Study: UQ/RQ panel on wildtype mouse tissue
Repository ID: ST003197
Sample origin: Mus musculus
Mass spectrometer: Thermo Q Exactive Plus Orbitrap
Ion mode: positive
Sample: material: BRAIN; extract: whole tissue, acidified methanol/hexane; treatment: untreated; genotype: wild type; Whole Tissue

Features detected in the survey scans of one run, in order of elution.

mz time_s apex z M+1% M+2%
877.548 665 3.0e4 - - -
760.808 665 5.3e4 - - -
941.476 665 2.7e4 - - -
901.518 665 2.5e4 - - -
843.443 665 2.8e4 - - -
831.569 665 2.6e4 - - -
750.823 665 5.8e4 - - -
829.542 665 3.6e4 - - -
861.499 666 5.3e4 - - -
852.479 666 4.5e4 - - -
864.523 666 4.4e4 - - -
820.589 666 4.3e4 - - -
845.537 666 3.7e4 - - -
857.503 666 3.1e4 - - -
760.293 666 4.9e4 - - -
851.465 666 4.4e4 - - -
866.482 666 3.2e4 - - -
745.573 666 4.3e4 - - -
760.214 666 3.0e4 - - -
830.562 666 6.3e4 - - -
862.521 667 4.7e4 - - -
822.586 667 3.1e4 - - -
828.565 667 6.4e4 - - -
925.504 667 3.0e4 1 75 -
825.481 667 2.9e4 - - -
805.442 667 2.7e4 - - -
894.469 667 2.7e4 - - -
708.521 667 2.7e4 - - -
900.541 667 3.4e4 - - -
901.532 667 2.8e4 - - -
857.502 667 2.8e4 - - -
819.539 667 2.7e4 - - -
848.472 667 2.6e4 - - -
717.533 667 8.0e4 - - -
635.539 667 3.6e4 - - -
826.482 667 3.1e4 - - -
945.408 667 2.7e4 - - -
782.021 667 2.5e4 - - -
750.262 667 5.1e4 - - -
856.476 667 4.3e4 - - -
818.544 668 6.8e4 - - -
892.462 668 4.6e4 - - -
848.452 668 3.9e4 - - -
829.569 668 3.8e4 - - -
845.562 668 3.7e4 - - -
856.562 668 3.7e4 - - -
855.572 668 2.5e4 - - -
862.531 668 4.4e4 - - -
906.598 668 2.9e4 - - -
912.534 668 2.6e4 - - -
868.575 668 2.5e4 - - -
876.564 668 7.5e4 - - -
842.587 668 3.8e4 - - -
819.563 668 3.4e4 - - -
788.040 668 3.0e4 - - -
856.484 668 5.2e4 - - -
775.032 668 3.2e4 - - -
864.516 669 3.7e4 - - -
918.534 669 2.7e4 - - -
717.516 669 7.5e4 - - -
799.544 669 5.8e4 - - -
908.519 669 3.3e4 - - -
852.475 669 4.7e4 1 77 -
894.455 669 2.9e4 - - -
868.584 669 2.5e4 - - -
845.560 669 4.0e4 - - -
800.619 669 3.8e4 - - -
745.443 669 2.5e4 - - -
854.589 669 5.3e4 - - -
750.318 669 3.6e4 - - -
842.565 670 3.6e4 - - -
803.581 670 3.3e4 - - -
830.580 670 7.6e4 - - -
900.541 670 3.3e4 - - -
893.472 670 2.4e4 - - -
902.564 670 5.9e4 - - -
822.584 670 3.1e4 - - -
801.541 670 2.6e4 - - -
818.567 670 6.8e4 - - -
941.474 670 3.0e4 - - -
853.488 670 2.8e4 - - -
761.300 670 3.1e4 - - -
861.500 671 5.6e4 - - -
901.522 671 2.7e4 - - -
877.539 671 2.9e4 - - -
751.824 671 2.5e4 - - -
633.524 671 3.5e4 - - -
845.536 671 3.5e4 - - -
708.517 671 3.2e4 - - -
800.523 671 3.1e4 - - -
830.556 671 6.8e4 - - -
853.480 671 3.3e4 - - -
872.469 671 2.5e4 - - -
800.619 671 3.2e4 - - -
717.534 671 7.3e4 - - -
846.478 671 3.3e4 1 80 -
821.580 671 2.8e4 - - -
848.455 672 3.1e4 1 73 -
907.519 672 3.1e4 - - -
851.465 672 5.6e4 - - -
856.560 672 4.5e4 - - -
856.491 672 4.3e4 - - -
845.558 672 3.3e4 - - -
826.478 672 2.7e4 - - -
831.559 672 3.1e4 - - -
803.567 672 3.8e4 - - -
788.043 672 2.7e4 - - -
892.471 673 4.0e4 - - -
911.552 673 3.8e4 - - -
906.604 673 2.7e4 - - -
862.527 673 4.9e4 - - -
842.585 673 4.1e4 - - -
844.549 673 7.9e4 - - -
829.540 673 4.0e4 - - -
780.047 673 2.5e4 - - -
868.590 673 3.1e4 - - -
770.021 673 2.8e4 - - -
866.483 673 2.8e4 - - -
872.460 673 2.6e4 - - -
770.520 673 1.0e5 - - -
822.582 674 2.9e4 - - -
848.473 674 2.8e4 - - -
912.560 674 2.7e4 - - -
770.497 674 9.7e4 1 50 -
760.809 674 5.5e4 - - -
750.765 674 4.6e4 - - -
866.470 674 2.9e4 - - -
877.552 675 3.9e4 - - -
819.582 675 3.5e4 - - -
918.534 675 2.7e4 - - -
928.583 675 2.5e4 - - -
901.536 675 2.5e4 - - -
705.569 675 5.2e4 - - -
750.317 675 2.8e4 - - -
803.565 675 3.3e4 - - -
856.503 675 4.2e4 - - -
877.564 676 4.1e4 - - -
819.562 676 3.8e4 - - -
868.576 676 2.6e4 - - -
886.556 676 5.9e4 - - -
826.489 676 2.5e4 - - -
842.564 677 3.4e4 - - -
894.476 677 2.7e4 - - -
607.511 677 3.1e4 - - -
803.562 677 3.0e4 - - -
820.598 677 5.3e4 - - -
852.479 677 4.9e4 - - -
771.515 677 4.0e4 - - -
892.466 677 5.0e4 - - -
910.536 677 2.9e4 - - -
800.618 678 4.0e4 - - -
877.552 678 4.1e4 - - -
900.563 678 3.3e4 - - -
822.582 678 2.8e4 - - -
906.604 678 2.7e4 - - -
830.554 678 6.9e4 - - -
911.566 678 4.8e4 - - -
853.488 678 2.6e4 - - -
853.481 679 3.0e4 - - -
800.523 679 3.3e4 - - -
877.535 679 3.8e4 - - -
901.538 679 2.7e4 - - -
844.544 679 6.1e4 - - -
829.545 679 3.7e4 - - -
760.214 679 3.2e4 - - -
803.572 680 3.2e4 - - -
849.476 680 2.8e4 - - -
908.529 680 3.7e4 - - -
826.483 680 2.5e4 - - -
886.562 680 4.9e4 - - -
866.484 680 3.3e4 - - -
829.568 680 3.8e4 - - -
708.515 680 3.3e4 - - -
822.579 680 2.9e4 - - -
721.567 680 2.5e4 - - -
910.548 681 4.3e4 - - -
848.473 681 3.2e4 - - -
907.524 681 2.6e4 - - -
771.497 681 3.6e4 - - -
760.809 681 5.4e4 - - -
849.477 681 3.0e4 - - -
889.565 681 2.9e4 - - -
853.497 681 2.8e4 - - -
864.533 681 2.5e4 - - -
820.593 682 6.1e4 - - -
911.569 682 4.0e4 - - -
883.528 682 5.7e4 - - -
829.545 682 3.3e4 - - -
844.556 682 4.8e4 - - -
830.525 682 8.3e4 - - -
771.518 682 4.1e4 - - -
852.481 682 5.1e4 - - -
877.533 682 4.3e4 - - -
866.477 682 3.4e4 - - -
857.564 682 2.7e4 - - -
876.543 682 8.4e4 - - -
911.555 682 3.5e4 - - -
906.596 683 2.6e4 - - -
831.504 683 5.7e4 - - -
910.539 683 2.9e4 - - -
